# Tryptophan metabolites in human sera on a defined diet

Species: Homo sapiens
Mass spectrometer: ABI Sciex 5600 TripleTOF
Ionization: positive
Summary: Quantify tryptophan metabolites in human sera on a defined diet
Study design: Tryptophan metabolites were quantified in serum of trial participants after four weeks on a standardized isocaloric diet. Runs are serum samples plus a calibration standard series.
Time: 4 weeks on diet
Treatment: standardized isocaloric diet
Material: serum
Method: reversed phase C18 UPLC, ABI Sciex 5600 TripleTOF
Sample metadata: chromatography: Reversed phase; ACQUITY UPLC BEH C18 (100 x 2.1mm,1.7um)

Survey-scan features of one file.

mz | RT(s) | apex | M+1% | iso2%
341.279 | 692 | 9.8e1 | - | -
332.257 | 695 | 7.9e2 | - | -
292.260 | 695 | 3.1e2 | - | -
477.359 | 695 | 1.4e2 | - | -
310.273 | 699 | 8.5e2 | - | -
351.273 | 699 | 2.7e2 | - | -
401.301 | 699 | 1.5e2 | - | -
241.133 | 699 | 1.1e2 | - | -
111.090 | 699 | 7.4e1 | - | -
153.141 | 702 | 8.0e2 | - | -
219.197 | 702 | 7.3e2 | - | -
197.173 | 702 | 6.7e2 | - | -
155.122 | 702 | 5.1e2 | - | -
328.284 | 702 | 5.0e2 | - | -
186.976 | 702 | 4.7e2 | - | -
366.267 | 702 | 3.6e2 | - | -
416.264 | 702 | 3.5e2 | - | -
400.302 | 702 | 3.4e2 | - | -
151.161 | 702 | 3.4e2 | - | -
205.108 | 702 | 3.2e2 | - | -
149.146 | 702 | 3.1e2 | - | -
135.128 | 702 | 2.6e2 | - | -
455.323 | 702 | 1.5e2 | - | -
141.103 | 702 | 1.4e2 | - | -
81.075 | 702 | 1.2e2 | - | -
301.237 | 702 | 1.2e2 | - | -
270.309 | 702 | 1.1e2 | - | -
266.203 | 704 | 8.5e2 | - | -
251.153 | 704 | 8.2e2 | - | -
257.203 | 704 | 7.8e2 | - | -
343.251 | 704 | 4.7e2 | - | -
333.262 | 704 | 4.4e2 | - | -
335.279 | 704 | 2.2e2 | - | -
403.279 | 704 | 1.5e2 | - | -
349.326 | 704 | 8.6e1 | - | -
369.232 | 706 | 9.0e2 | - | -
421.354 | 706 | 8.9e2 | - | -
335.222 | 706 | 4.4e2 | - | -
237.175 | 706 | 4.0e2 | - | -
329.236 | 706 | 3.6e2 | - | -
